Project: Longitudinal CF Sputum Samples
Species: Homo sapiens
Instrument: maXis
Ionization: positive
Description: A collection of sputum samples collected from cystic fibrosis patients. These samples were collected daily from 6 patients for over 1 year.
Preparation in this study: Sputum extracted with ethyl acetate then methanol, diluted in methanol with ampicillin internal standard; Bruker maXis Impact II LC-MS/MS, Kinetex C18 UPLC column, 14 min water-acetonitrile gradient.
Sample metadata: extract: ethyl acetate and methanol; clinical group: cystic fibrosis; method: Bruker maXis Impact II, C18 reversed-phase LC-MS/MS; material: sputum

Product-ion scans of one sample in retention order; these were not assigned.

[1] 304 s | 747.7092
m/e        rel_int
=====================
747.708    100
246.089    24
229.064    19
741.705    16
104.053    15
703.377    14
333.126    12
184.075    11
742.030    11
742.376    11
719.715    10
201.063    9
719.891    8
745.597    8
744.597    8
120.078    7
660.359    7
229.119    7
235.108    7
288.164    6
397.199    6
587.814    6
435.165    6
448.216    6
745.364    6
677.832    6
703.686    6
669.167    6

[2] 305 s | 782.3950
m/e        rel_int
=====================
782.392    100
243.107    46
714.300    41
120.081    39
716.398    28
617.251    27
615.237    21
631.356    19
617.754    18
258.103    17
766.416    16
773.479    14
276.135    13
772.945    13
552.740    13
488.696    13
582.659    12
358.130    12
717.734    12
487.196    12
696.322    11
184.071    11
778.133    11
552.408    11
716.893    11
711.086    11
233.164    10
347.667    10

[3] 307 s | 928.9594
m/e        rel_int
=====================
928.959    100
345.193    16
120.082    14
926.491    14
859.970    11
836.455    11
863.905    10
476.248    10
709.032    9
782.380    9
920.441    9
691.313    9
698.745    9
919.950    9
560.287    9
926.990    8
384.174    7
782.137    7
373.192    7
197.127    7
902.483    7
782.630    7
204.079    7
288.200    7
610.859    7
776.838    7
464.225    7
836.946    7

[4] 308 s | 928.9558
m/e        rel_int
=====================
928.954    100
345.190    13
504.225    13
926.998    9
373.186    7
618.272    7
564.315    7
476.246    7
836.945    6
835.956    6
417.251    6
864.427    6
143.124    5
766.461    5
852.408    5
735.736    5
879.926    5
750.904    5
787.414    5
203.095    5
302.224    5
834.846    5
86.102     4
346.206    4
565.310    4
765.055    4
229.093    4
434.729    4

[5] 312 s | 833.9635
m/e        rel_int
=====================
833.967    100
450.241    70
322.145    36
563.323    31
662.390    30
187.145    24
775.461    24
328.217    22
234.123    20
831.488    18
390.169    18
451.243    17
776.470    17
215.138    16
159.091    16
779.390    14
666.284    13
780.400    12
637.258    12
746.927    12
519.218    12
798.225    11
551.326    11
634.617    11
721.335    11
830.395    11
120.079    11
445.198    11

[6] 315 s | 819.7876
m/e        rel_int
=====================
557.320    100
819.793    47
752.094    39
737.897    37
752.437    36
756.416    34
628.351    28
693.901    28
629.360    27
120.081    22
752.764    21
757.406    17
693.385    16
325.178    15
344.144    14
558.323    14
795.462    13
187.112    13
723.898    12
736.878    12
694.412    12
514.770    12
681.846    12
738.893    12
235.110    11
203.065    11
662.804    11
750.454    11

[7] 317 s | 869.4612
m/e        rel_int
=====================
851.942    100
778.409    97
381.177    93
861.454    90
860.945    81
777.912    78
852.439    64
494.252    63
860.461    61
495.257    56
778.903    52
851.451    51
613.822    50
670.869    49
382.178    43
670.350    40
267.130    36
852.938    33
865.468    30
607.349    29
216.092    29
629.347    29
842.942    29
496.277    27
364.202    26
605.324    24
708.392    22
329.193    20

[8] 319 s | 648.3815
m/e        rel_int
=====================
229.155    100
617.672    15
640.361    14
172.114    13
428.254    13
217.137    13
120.081    12
199.178    11
321.169    11
636.006    11
86.097     11
485.279    11
312.182    10
595.347    10
302.148    10
521.772    10
645.981    9
230.148    9
467.271    9
397.701    8
598.345    8
623.315    8
367.160    8
632.735    8
514.271    8
200.134    8
528.101    8
203.102    8

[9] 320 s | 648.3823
m/e        rel_int
=====================
229.154    100
230.158    22
315.164    14
598.355    13
357.175    13
287.171    12
217.140    11
640.367    10
485.273    10
470.263    10
129.103    9
172.116    9
570.356    8
486.273    7
646.823    7
312.193    7
429.236    6
599.358    6
215.135    6
400.262    5
467.261    5
471.258    5
200.135    5
583.347    5
428.241    5
560.299    5
548.043    5
363.135    5

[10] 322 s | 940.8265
m/e        rel_int
=====================
204.099    100
317.176    78
835.431    75
835.103    74
136.078    64
274.087    60
505.726    56
215.138    55
843.421    55
938.996    52
861.629    52
753.344    51
837.868    50
770.531    48
938.139    48
480.250    48
881.496    48
770.379    47
909.099    47
249.162    46
516.301    46
123.079    45
940.841    44
344.237    44
602.309    44
330.142    43
915.494    43
187.109    43

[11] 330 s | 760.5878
m/e        rel_int
=====================
184.073    100
760.580    51
758.590    24
120.080    9
520.503    8
204.084    7
230.158    7
216.142    7
244.118    6
663.575    6
366.131    6
577.518    5
336.206    5
545.249    5
583.069    5
427.186    5
166.085    5
227.109    5
667.137    5
348.184    5
620.754    5
690.941    5
229.118    5
740.715    5
515.245    5
578.527    5
415.216    5
229.151    5

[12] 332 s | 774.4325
m/e        rel_int
=====================
184.073    100
243.133    77
261.145    47
242.147    42
647.336    37
644.365    27
86.095     27
244.137    27
709.384    25
771.626    24
760.415    23
708.882    22
374.219    22
485.267    22
587.821    22
644.864    20
771.588    20
484.270    18
355.230    18
556.299    17
136.071    17
765.396    17
487.300    16
772.622    15
769.451    15
770.609    15
691.367    13
531.607    13
